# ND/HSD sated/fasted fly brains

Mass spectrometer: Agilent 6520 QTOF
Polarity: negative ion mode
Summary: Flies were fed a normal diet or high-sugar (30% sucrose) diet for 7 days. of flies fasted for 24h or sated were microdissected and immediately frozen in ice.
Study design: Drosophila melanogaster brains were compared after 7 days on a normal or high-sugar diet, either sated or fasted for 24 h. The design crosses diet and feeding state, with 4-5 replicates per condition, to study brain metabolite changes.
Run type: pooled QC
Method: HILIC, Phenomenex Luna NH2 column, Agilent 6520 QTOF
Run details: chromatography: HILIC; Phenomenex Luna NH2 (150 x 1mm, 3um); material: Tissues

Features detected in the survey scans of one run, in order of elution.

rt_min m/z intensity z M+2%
35.49 234.920 1.4e3 - -
35.54 235.180 9.5e2 - -
35.54 287.911 8.0e2 - -
35.56 414.871 1.1e3 - -
35.56 196.906 7.1e2 - -
35.57 150.936 9.3e2 - -
35.64 294.889 9.3e2 - -
35.66 270.882 1.2e3 - -
35.66 256.236 8.6e2 - -
35.67 312.904 7.9e2 - -
35.69 456.831 9.6e2 - -
35.69 479.302 9.2e2 - -
35.71 710.475 7.2e2 - -
35.74 395.868 9.2e2 - -
35.74 165.021 7.7e2 - -
35.76 233.923 1.4e3 - -
35.76 1042.046 9.7e2 - -
35.77 288.910 2.5e3 - -
35.77 209.068 9.4e2 - -
35.79 479.294 8.5e2 - -
35.81 214.914 8.1e2 - -
35.81 476.836 7.7e2 - -
35.86 435.084 1.4e3 - -
35.86 312.901 1.1e3 - -
35.89 253.022 1.1e3 - -
35.89 195.032 8.4e2 - -
35.91 272.883 1.1e3 - -
35.91 281.248 8.5e2 - -
35.96 271.086 7.9e2 - -
35.96 212.073 7.1e2 - -
35.97 270.881 1.3e3 - -
35.97 196.904 7.2e2 - -
35.99 195.036 8.6e2 - -
35.99 325.017 7.8e2 - -
36.02 247.044 2.0e3 - -
36.02 233.925 1.4e3 - -
36.02 152.930 7.5e2 - -
36.02 287.910 7.4e2 - -
36.02 881.028 7.4e2 - -
36.04 233.044 9.9e2 - -
